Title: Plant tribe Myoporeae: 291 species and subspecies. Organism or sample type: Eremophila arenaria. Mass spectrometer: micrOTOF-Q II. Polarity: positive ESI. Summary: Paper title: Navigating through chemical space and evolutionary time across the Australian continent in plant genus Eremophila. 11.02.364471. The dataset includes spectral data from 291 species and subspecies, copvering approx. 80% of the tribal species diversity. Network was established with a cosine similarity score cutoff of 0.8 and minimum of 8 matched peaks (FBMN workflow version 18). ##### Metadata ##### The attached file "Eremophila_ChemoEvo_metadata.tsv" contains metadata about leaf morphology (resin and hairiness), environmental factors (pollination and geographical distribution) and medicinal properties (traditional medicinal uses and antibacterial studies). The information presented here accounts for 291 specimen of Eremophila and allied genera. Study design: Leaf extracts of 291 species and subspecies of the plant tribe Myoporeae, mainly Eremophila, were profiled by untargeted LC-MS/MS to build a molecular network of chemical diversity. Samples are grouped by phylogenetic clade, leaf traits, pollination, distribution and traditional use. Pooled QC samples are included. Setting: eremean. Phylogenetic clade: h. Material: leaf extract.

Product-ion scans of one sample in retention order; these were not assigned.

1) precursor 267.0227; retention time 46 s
98.975 100
221.030 28
161.011 24
104.106 22
179.019 21
124.987 19
130.999 19
158.995 17
138.998 11
116.986 11
155.009 9
239.051 9
98.055 8
149.008 7
176.997 7
85.028 7
160.017 7
129.992 6
142.997 5

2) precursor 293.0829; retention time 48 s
202.059 100
156.037 18
193.053 14
171.037 11
147.032 10
165.044 9
141.031 9
221.032 8
129.031 8
111.023 7
184.054 7
120.023 6
204.058 6
150.039 5
163.045 5
125.022 5
203.053 5
239.040 5
134.022 4
69.037 4
124.038 4
140.034 4
161.008 4
162.034 4
175.048 4
98.975 4
203.088 3
218.122 3

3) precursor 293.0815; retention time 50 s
202.059 100
171.043 23
193.053 18
120.023 15
147.030 12
184.046 10
162.038 9
165.040 9
156.040 8
141.032 8
111.021 8
125.015 7
132.028 6
138.021 5
119.022 5
150.036 5
98.976 5
203.061 4
123.020 4
163.044 4
153.027 4
129.029 4
149.051 4
69.031 4
143.026 4
161.011 4
175.042 4
184.082 4

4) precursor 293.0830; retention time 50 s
202.057 100
193.053 29
171.041 25
120.025 20
156.036 16
111.020 12
184.044 10
129.028 7
141.032 7
147.034 7
98.974 6
163.042 6
99.041 5
169.041 5
69.033 5
221.027 4
104.016 4
132.026 4
138.021 4
162.034 4
166.088 4
128.024 4
123.020 4
134.024 3
125.021 3
139.027 3
281.040 3
203.074 3

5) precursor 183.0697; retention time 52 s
69.033 100
85.029 37
83.048 29
99.050 12
81.031 12
71.050 11
73.027 8
91.045 7
87.044 6
61.028 6
103.042 6
111.042 5
129.052 4
84.056 4
65.037 4

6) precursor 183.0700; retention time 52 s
69.033 100
83.049 39
85.027 27
91.057 16
99.041 11
81.033 11
87.044 11
136.074 10
70.035 10
61.028 8
73.028 8
71.048 7
104.106 6
110.054 5
103.042 5

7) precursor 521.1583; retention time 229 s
177.054 100
339.110 14
178.055 11
177.113 4
321.107 4
145.028 3
129.053 3

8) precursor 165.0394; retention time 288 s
91.054 100
119.048 70
147.047 16
65.038 13
89.036 8
95.049 5
92.055 5
120.045 3
63.023 3

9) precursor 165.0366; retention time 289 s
91.055 100
119.049 93
147.042 26
65.038 9
92.057 8
95.048 5
89.034 5
90.043 5
77.038 4

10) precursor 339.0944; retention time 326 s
177.054 100
145.028 54
178.056 22
81.040 12
85.032 5
155.092 5
69.034 5

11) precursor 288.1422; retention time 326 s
118.066 100
252.134 76
106.065 65
224.143 64
270.147 56
146.095 44
92.050 41
162.098 34
93.067 25
121.100 25
160.116 24
147.088 23
119.076 22
80.049 19
108.043 18
117.059 18
123.044 17
190.122 17
144.079 17
271.155 17
242.154 16
164.108 16
165.090 14
196.112 14
226.156 13
120.082 12
132.084 12
225.148 11

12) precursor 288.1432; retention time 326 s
118.064 100
106.065 77
270.149 69
146.096 63
252.140 60
224.143 56
92.051 34
91.053 31
162.091 30
147.079 27
242.154 22
120.079 22
122.060 20
121.100 19
160.109 18
108.045 16
132.079 15
80.049 15
148.076 14
165.091 14
119.078 14
253.140 14
93.059 13
164.106 13
190.124 13
94.069 12
226.158 12
117.064 11

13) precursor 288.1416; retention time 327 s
118.065 100
146.096 98
270.151 77
106.065 73
252.137 63
162.093 55
224.145 42
92.047 35
93.070 35
122.059 33
147.084 28
108.044 23
144.081 22
242.155 20
94.066 20
271.148 20
123.043 20
119.086 20
91.057 19
121.101 17
151.079 16
131.072 15
120.084 15
253.151 15
190.129 14
107.050 13
132.081 13
172.110 13

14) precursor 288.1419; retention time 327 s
118.065 100
146.095 75
162.091 68
106.065 57
252.142 54
270.151 53
224.144 33
92.049 26
93.069 25
144.079 25
120.081 22
147.089 21
106.026 18
163.092 17
242.152 17
108.046 15
271.165 14
79.054 13
119.082 13
160.111 12
117.056 12
107.068 11
94.065 10
190.124 10
172.106 10
121.102 10
226.157 10
253.145 10

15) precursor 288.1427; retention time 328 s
118.065 100
146.096 68
106.065 66
162.095 61
224.143 51
270.148 51
252.140 46
80.049 24
92.051 24
242.154 23
147.082 23
120.081 19
119.070 19
106.030 18
132.082 18
190.127 16
93.069 16
253.138 15
123.045 14
271.150 14
105.069 14
91.055 13
108.042 13
163.095 12
94.067 11
119.089 11
144.079 11
121.102 11

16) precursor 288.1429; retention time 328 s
162.091 100
118.065 91
106.065 89
146.098 74
252.139 61
270.149 54
224.142 49
93.069 40
119.087 23
92.049 22
123.044 20
253.139 20
271.149 18
147.087 18
242.154 18
79.053 16
172.110 16
105.068 16
120.080 16
91.058 16
144.082 15
108.043 14
163.090 13
190.124 13
80.050 13
160.113 12
164.112 12
121.099 12

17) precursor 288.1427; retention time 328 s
162.092 100
118.065 55
106.066 54
270.148 51
146.096 45
224.141 39
252.140 31
119.081 18
163.093 17
147.082 16
120.082 15
242.157 14
92.051 14
108.044 14
94.066 13
91.054 11
160.114 11
106.028 10
190.115 8
132.085 8
253.141 8
93.064 8
80.049 8
172.122 8
271.161 7
137.098 7
148.083 7
79.056 6

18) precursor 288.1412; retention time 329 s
162.091 100
118.065 43
224.144 29
252.139 29
106.065 28
146.099 24
270.153 23
147.079 23
242.155 19
93.068 18
163.093 14
120.079 12
271.145 11
105.070 11
190.124 10
119.079 10
106.027 9
122.060 9
253.146 9
94.067 8
92.049 8
108.045 8
165.090 8
121.103 7
160.111 7
132.080 6
134.059 6
107.085 5

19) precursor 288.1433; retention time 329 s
162.091 100
118.066 32
106.065 31
270.147 29
224.145 29
146.097 26
252.138 21
242.155 18
147.084 17
119.082 13
93.071 12
92.050 9
121.102 9
163.095 8
225.147 8
91.053 7
80.048 6
122.057 6
144.081 6
108.048 6
94.066 6
105.073 6
226.156 6
117.060 6
79.054 6
132.090 6
130.064 6
148.084 5

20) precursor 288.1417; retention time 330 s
162.093 100
118.064 32
270.146 26
146.097 21
224.141 19
106.067 19
252.135 19
147.081 17
242.153 16
163.095 13
121.100 13
119.084 9
120.083 9
106.029 8
105.068 7
91.054 7
122.059 7
253.147 6
271.155 6
144.081 5
92.052 5
165.090 5
225.147 4
79.056 4
134.061 4
93.066 4
164.103 4
94.066 3

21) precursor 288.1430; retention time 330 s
162.091 100
118.064 22
270.148 21
147.081 17
224.144 17
106.066 12
146.096 12
252.139 12
163.098 11
121.101 10
242.157 9
105.068 8
92.047 8
119.081 7
120.083 6
91.053 6
80.049 6
122.060 5
93.068 5
123.044 5
94.067 5
225.143 4
134.060 4
165.090 4
117.060 4
106.027 4
271.152 4
172.109 4

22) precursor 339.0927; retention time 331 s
177.054 100
145.030 33
81.034 15
178.055 12
117.031 11
109.032 5
85.030 4
127.082 4
167.062 4

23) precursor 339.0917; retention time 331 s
177.054 100
145.029 50
178.055 21
81.034 13
146.033 10
85.027 9
117.040 6
195.070 5
149.054 5
191.096 4

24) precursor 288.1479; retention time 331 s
162.090 100
118.064 20
270.146 18
147.078 17
242.151 14
224.144 13
146.095 13
106.066 12
163.095 11
252.136 11
106.028 8
271.151 7
91.053 6
121.103 6
119.085 6
120.082 6
122.058 5
160.105 5
93.066 4
105.071 4
132.083 4
108.045 4
107.070 4
148.077 4
79.051 4
94.064 4
226.154 3
134.058 3

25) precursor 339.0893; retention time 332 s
177.055 100
145.030 38
178.055 14
109.027 11
85.026 10
81.032 10
321.104 5
127.033 5
117.033 4
89.034 4
99.044 4
181.106 4
119.048 4

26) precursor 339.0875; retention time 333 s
177.054 100
145.030 33
178.060 11
85.028 10
109.028 6
81.033 5
117.032 5
302.176 4
71.010 4

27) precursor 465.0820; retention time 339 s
303.049 100
287.055 52
288.057 15
304.046 12
85.027 10
97.030 7
289.056 5
127.036 5
81.032 5

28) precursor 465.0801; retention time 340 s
303.048 100
287.052 49
304.049 20
288.059 17
85.029 13
127.041 11
288.129 8
289.066 7
303.135 6
170.077 6
302.024 5

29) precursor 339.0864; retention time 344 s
177.054 100
145.028 36
81.034 11
109.026 10
149.055 9
85.028 9
163.034 8
177.156 7
302.264 7
179.066 7
57.030 6
312.127 6
178.066 6
321.106 5
117.034 5

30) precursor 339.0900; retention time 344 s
177.054 100
145.029 35
178.058 15
85.029 9
117.037 8
123.122 5
250.999 4
179.053 4
321.109 4
109.032 4
163.039 4
125.106 4
219.104 4

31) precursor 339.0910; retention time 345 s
177.053 100
145.029 40
81.034 24
178.057 12
69.031 7
312.124 6
321.093 6
85.027 5
117.035 5
177.126 5
109.042 5
135.117 5
146.036 4
248.951 4
149.063 4
287.252 4

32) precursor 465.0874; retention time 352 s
303.049 100
304.054 29
85.027 18
287.053 16
305.051 8
127.037 7
87.042 6
97.029 4
91.043 4
109.025 4
288.055 4

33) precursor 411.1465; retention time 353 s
121.065 100
149.059 46
103.053 44
93.068 26
131.049 22
83.049 19
197.119 9
122.067 9
91.051 6
104.056 4
85.029 4
249.132 4
79.054 4
231.096 4
77.036 4

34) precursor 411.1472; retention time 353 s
121.065 100
149.059 50
103.055 47
131.048 23
93.070 23
83.048 21
197.116 15
91.052 13
79.053 9
122.066 6
77.037 5
84.052 4
249.111 4
104.058 4
231.098 4
198.118 4
101.061 4
150.062 4
119.084 4
94.070 3
97.028 3
287.201 3
85.035 3
87.045 3
205.098 3

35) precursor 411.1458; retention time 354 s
121.065 100
103.054 39
149.060 37
83.049 21
93.069 19
131.049 15
197.115 7
77.038 7
122.065 6
150.065 6
79.053 5
101.061 4
104.060 4
91.055 4
249.116 3
99.044 3
85.029 2

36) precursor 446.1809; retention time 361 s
131.048 100
121.065 78
149.060 71
103.054 44
231.103 36
287.051 32
93.070 14
83.048 13
122.071 12
150.063 12
132.051 9
232.102 9
91.052 7
127.038 6
429.213 6
77.038 6
79.064 6
104.058 6
85.029 6
249.119 6

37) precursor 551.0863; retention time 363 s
177.054 100
303.049 39
178.058 15
339.109 11
304.056 7
321.093 6
195.064 5
125.023 4
145.044 3
127.047 3
109.026 3
149.056 3
85.027 3
179.059 3
231.054 3
81.043 2
97.028 2

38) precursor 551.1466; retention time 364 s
177.055 100
303.049 24
339.109 12
178.059 10
127.038 6
304.052 6
195.071 4
145.029 3
321.091 3
159.025 3
340.106 3
109.029 2

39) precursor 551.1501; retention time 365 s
177.055 100
303.049 31
339.106 13
178.057 9
321.103 6
127.040 5
304.048 4
195.064 4
145.045 4
179.073 3
159.030 3
340.105 3
109.027 2
97.025 2

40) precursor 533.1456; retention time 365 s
177.057 100
339.106 13
325.100 12
178.058 11
321.122 10
321.089 8
335.101 7
307.101 6
195.075 6
303.139 5

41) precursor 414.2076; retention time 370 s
87.046 100
121.066 97
202.134 87
328.190 75
310.191 51
103.062 47
282.214 46
131.065 43
145.107 42

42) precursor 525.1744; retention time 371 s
177.054 100
339.109 17
178.055 15
151.075 12
321.095 6
152.083 5
147.047 4
133.066 4
123.084 4
207.141 3
95.090 3
223.126 3
219.113 3
345.154 3
195.069 3
322.085 3
340.258 3

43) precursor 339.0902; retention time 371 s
177.054 100
145.030 38
81.034 12
178.054 12
69.032 9
85.028 9
146.030 7
109.030 7
321.089 6
181.114 6
117.032 6
99.047 6
149.061 4
145.072 4
177.147 4
137.060 4
176.171 3

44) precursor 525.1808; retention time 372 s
177.054 100
151.074 19
339.108 18
178.057 8
133.061 5
340.115 5
145.035 5
321.094 4
195.057 3
310.120 2
179.091 2
107.049 2

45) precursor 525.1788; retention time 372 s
177.055 100
151.077 29
339.106 17
178.058 11
321.095 6
145.023 5
195.062 3
169.084 3
178.102 3
288.147 2
123.076 2
124.086 2
109.065 2
152.077 2
323.087 2

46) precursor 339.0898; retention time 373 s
177.055 100
145.027 38
109.027 11
178.060 10
81.034 7
85.028 6
146.036 5
117.031 5
69.031 4
149.058 3
147.051 3
321.095 3
99.047 3

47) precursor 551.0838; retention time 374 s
177.054 100
303.048 24
339.105 10
178.058 10
127.038 5
321.093 4
304.049 4
195.066 4
145.033 3
85.029 3
109.027 2
159.030 2

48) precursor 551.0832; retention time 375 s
177.054 100
303.051 40
339.106 12
178.059 12
127.041 7
304.052 7
321.097 7
85.029 6
109.030 5
145.044 3
159.031 3
340.108 3
231.048 3
195.067 2

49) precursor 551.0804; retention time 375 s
177.054 100
303.049 59
178.057 13
339.110 12
127.038 10
304.050 8
145.049 6
85.031 6
321.097 5
109.030 5
195.064 4
159.029 4
105.021 3
81.032 3
231.050 3
340.107 2

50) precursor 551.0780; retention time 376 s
177.054 100
303.049 85
178.057 15
127.039 13
304.050 13
159.028 12
339.106 10
145.047 9
109.027 8
85.026 5
340.116 5
321.098 4
105.017 4
69.035 4
301.038 4
87.008 4
195.063 4
305.047 3
128.047 3
149.061 3
97.027 2
231.055 2
99.043 2
179.061 2

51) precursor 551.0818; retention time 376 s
303.049 100
177.054 79
304.052 16
127.038 15
339.109 10
85.027 8
178.061 8
109.030 7
159.031 7
81.034 6
321.096 5
231.050 5
69.034 5
105.017 4
145.050 4
99.042 3
195.063 3
87.008 3
97.029 2
73.026 2
